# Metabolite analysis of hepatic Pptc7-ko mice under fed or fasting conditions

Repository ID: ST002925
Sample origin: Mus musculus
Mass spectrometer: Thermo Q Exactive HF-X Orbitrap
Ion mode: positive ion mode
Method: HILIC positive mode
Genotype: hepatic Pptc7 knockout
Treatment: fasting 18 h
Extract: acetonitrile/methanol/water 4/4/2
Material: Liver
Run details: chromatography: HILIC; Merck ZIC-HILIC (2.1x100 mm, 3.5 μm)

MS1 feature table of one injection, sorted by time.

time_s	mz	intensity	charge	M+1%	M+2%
418	86.0969	2.8e6	1	6	-
418	216.1229	6.2e5	-	-	-
418	259.2824	2.8e5	-	-	-
418	289.2928	2.5e5	-	-	-
419	123.0553	1.2e6	-	-	-
419	138.0549	1.1e6	-	-	-
419	261.1629	8.8e5	-	-	-
419	199.0011	5.9e5	-	-	-
419	365.2770	5.1e5	-	-	-
419	502.2924	3.2e5	-	-	-
419	245.2667	2.9e5	-	-	-
419	139.1229	2.8e5	-	-	-
419	358.2950	2.7e5	-	-	-
420	307.0435	2.7e6	1	15	9
420	356.2790	1.2e6	1	33	-
420	239.1058	7.6e5	-	-	-
420	482.3239	5.0e5	-	-	-
420	265.1543	5.0e5	-	-	-
420	931.5277	4.7e5	1	60	-
420	526.2923	4.4e5	1	48	-
420	805.0519	4.3e5	-	-	-
420	559.1505	3.6e5	-	-	-
420	257.3030	2.8e5	-	-	-
420	376.0472	2.6e5	-	-	-
420	115.1232	1.3e6	-	-	-
420	332.0960	9.8e5	-	-	-
420	196.1807	9.1e5	1	15	-
420	240.2319	8.3e5	1	23	-
420	148.0425	6.8e5	-	-	-
420	884.5455	5.1e5	-	-	-
420	113.1076	3.8e5	-	-	-
420	480.3084	2.6e5	-	-	-
420	74.0606	2.5e5	-	-	-
421	138.0548	8.0e5	-	-	-
421	178.0722	5.4e5	-	-	-
421	138.0427	4.9e5	-	-	-
421	860.5435	4.4e5	-	-	-
421	537.1682	3.6e5	-	-	-
421	267.1159	3.4e5	-	-	-
421	187.0534	3.0e5	-	-	-
421	807.0669	2.6e5	-	-	-
421	86.0969	2.6e6	-	-	-
421	102.1281	1.8e6	-	-	-
421	262.2374	9.2e5	1	19	-
421	885.5491	8.0e5	1	63	-
421	870.5423	4.0e5	-	-	-
421	837.5477	3.6e5	-	-	-
421	91.0547	3.2e5	-	-	-
421	798.5343	2.9e5	-	-	-
422	854.5662	2.7e6	1	57	-
422	204.0873	2.5e6	-	-	-
422	104.1073	2.0e6	-	-	-
422	625.5185	1.8e6	1	55	-
422	256.2996	1.3e6	-	-	-
422	125.1074	1.2e6	-	-	-
422	240.1016	1.2e6	-	-	-
422	563.2647	1.2e6	1	41	-
422	860.6164	1.0e6	-	-	-
422	852.5485	5.1e5	-	-	-
422	925.5170	4.1e5	-	-	-
422	169.1334	3.2e5	-	-	-
422	652.5383	3.2e5	-	-	-
422	817.5544	3.1e5	-	-	-
422	816.5484	3.1e5	-	-	-
422	346.2373	2.6e5	-	-	-
423	391.3311	5.2e5	-	-	-
423	94.0455	3.5e5	-	-	-
423	775.5651	3.1e5	-	-	-
423	873.5597	2.9e5	-	-	-
423	341.3046	2.9e5	-	-	-
423	613.5196	2.5e5	-	-	-
423	790.5731	7.4e5	1	50	-
423	848.6131	6.3e5	-	-	-
424	844.5251	2.5e6	1	47	30
424	824.6171	9.1e5	1	51	-
424	818.5661	7.4e5	-	-	-
424	174.1487	7.3e5	-	-	-
424	861.6201	5.4e5	-	-	-
424	102.0342	4.0e5	-	-	-
424	800.5762	3.1e5	-	-	-
425	820.5221	1.7e6	-	-	-
425	599.5032	1.4e6	1	37	-
425	792.5881	8.4e5	1	46	-
425	795.5693	6.5e5	-	-	-
425	872.5564	6.4e5	-	-	-
425	848.5539	6.3e5	-	-	-
425	774.5951	6.0e5	-	-	-
425	862.6296	5.0e5	-	-	-
426	802.5360	1.3e6	1	55	-
426	793.5569	1.3e6	-	-	-
426	858.5922	1.2e6	1	33	-
426	818.6042	1.0e6	-	-	-
426	157.1334	5.2e5	-	-	-
426	766.5729	1.1e6	1	58	-
426	790.6185	1.1e6	-	-	-
426	826.5337	6.5e5	-	-	-
426	769.5917	5.5e5	-	-	-
427	794.6039	1.4e6	1	55	-
427	601.5162	4.8e5	-	-	-
428	753.4801	6.8e5	-	-	-
428	763.7090	6.7e5	-	-	-
428	768.5885	1.2e6	-	-	-
428	769.5572	8.6e5	-	-	-
428	363.3002	8.4e5	-	-	-
428	603.5322	4.8e5	-	-	-
428	863.5572	4.7e5	-	-	-
428	820.6195	4.5e5	-	-	-
428	185.0766	2.9e5	-	-	-
428	192.1380	2.9e5	-	-	-
429	800.6172	1.7e6	1	61	-
429	814.6225	1.2e6	-	-	-
429	794.5664	1.1e6	-	-	-
429	822.5354	8.7e5	-	-	-
429	757.1995	7.1e5	-	-	-
429	101.1077	2.6e5	-	-	-
429	774.5625	8.2e5	1	65	-
429	824.5525	6.8e5	-	-	-
429	794.5064	4.1e5	-	-	-
430	575.5031	6.0e5	-	-	-
431	88.1126	9.0e5	-	-	-
431	729.5241	3.3e5	-	-	-
432	746.5684	2.6e6	1	38	-
432	862.5522	9.3e5	-	-	-
432	770.0607	6.3e5	-	-	-
432	746.6040	5.4e5	1	53	-
432	816.6213	4.8e5	-	-	-
432	728.5231	3.9e5	-	-	-
432	704.5210	3.8e5	-	-	-
433	88.0761	1.6e6	-	-	-
433	706.5363	1.5e6	1	52	-
433	270.0912	1.2e6	-	-	-
433	781.0512	1.0e6	1	58	-
433	766.5331	5.7e5	1	47	-
433	720.5523	4.9e5	-	-	-
433	90.0918	2.3e5	-	-	-
433	781.0531	1.0e6	1	57	-
433	332.0961	9.4e5	-	-	-
433	752.5216	8.3e5	1	52	-
433	720.5898	5.1e5	-	-	-
433	770.5068	3.8e5	-	-	-
434	83.0609	2.9e6	-	-	-
434	158.1175	2.3e6	-	-	-
434	865.5275	2.1e6	1	51	-
434	307.0436	1.9e6	-	-	-
434	288.2530	8.0e5	-	-	-
434	415.2109	5.2e5	1	34	-
434	681.4839	4.2e5	-	-	-
434	313.2845	3.7e5	-	-	-
434	128.1434	3.4e5	-	-	-
434	333.3343	3.0e5	-	-	-
434	825.5598	3.0e5	-	-	-
434	376.0471	2.6e5	-	-	-
434	650.4380	2.5e5	-	-	-
434	796.0722	2.4e5	-	-	-
434	343.2951	9.4e5	-	-	-
434	130.1227	6.3e5	-	-	-
434	262.1911	5.3e5	-	-	-
434	794.0597	4.9e5	-	-	-
434	156.1019	3.6e5	-	-	-
434	166.1338	3.3e5	-	-	-
434	398.2413	3.0e5	-	-	-
434	334.2950	2.7e5	-	-	-
434	882.5037	2.5e5	-	-	-
434	134.0964	2.5e5	-	-	-
434	136.9402	2.4e5	-	-	-
434	87.0922	2.3e5	-	-	-
435	143.1179	8.7e5	-	-	-
435	131.0815	7.9e5	-	-	-
435	230.1862	4.4e5	-	-	-
435	118.0864	4.2e5	-	-	-
435	478.2928	3.5e5	-	-	-
435	274.1833	2.6e5	-	-	-
436	138.1277	1.9e6	-	-	-
436	158.1539	1.8e6	1	10	-
436	680.4790	8.9e5	-	-	-
436	376.2590	8.8e5	1	22	-
436	186.1851	7.0e5	-	-	-
436	318.2999	6.7e5	-	-	-
436	867.5414	6.2e5	1	41	-
436	701.4099	6.0e5	1	39	-
436	805.0517	4.7e5	-	-	-
436	151.1229	4.3e5	-	-	-
436	764.5369	3.8e5	1	59	-
436	172.1153	3.6e5	-	-	-
436	155.1178	3.6e5	-	-	-
436	472.3419	2.9e5	-	-	-
436	165.1134	2.9e5	-	-	-
436	437.1931	2.8e5	-	-	-
436	246.2426	2.7e5	-	-	-
436	455.2959	2.7e5	-	-	-
436	290.2687	2.5e5	-	-	-
436	365.2771	2.5e5	-	-	-
436	482.4050	2.4e5	-	-	-
436	454.3888	1.8e6	1	24	-
436	274.2737	1.4e6	1	17	-
436	685.4358	1.4e6	1	40	14
436	111.0919	1.4e6	-	-	-
436	177.1385	7.6e5	1	13	-
436	889.5274	6.8e5	1	45	-
436	244.2633	5.5e5	-	-	-
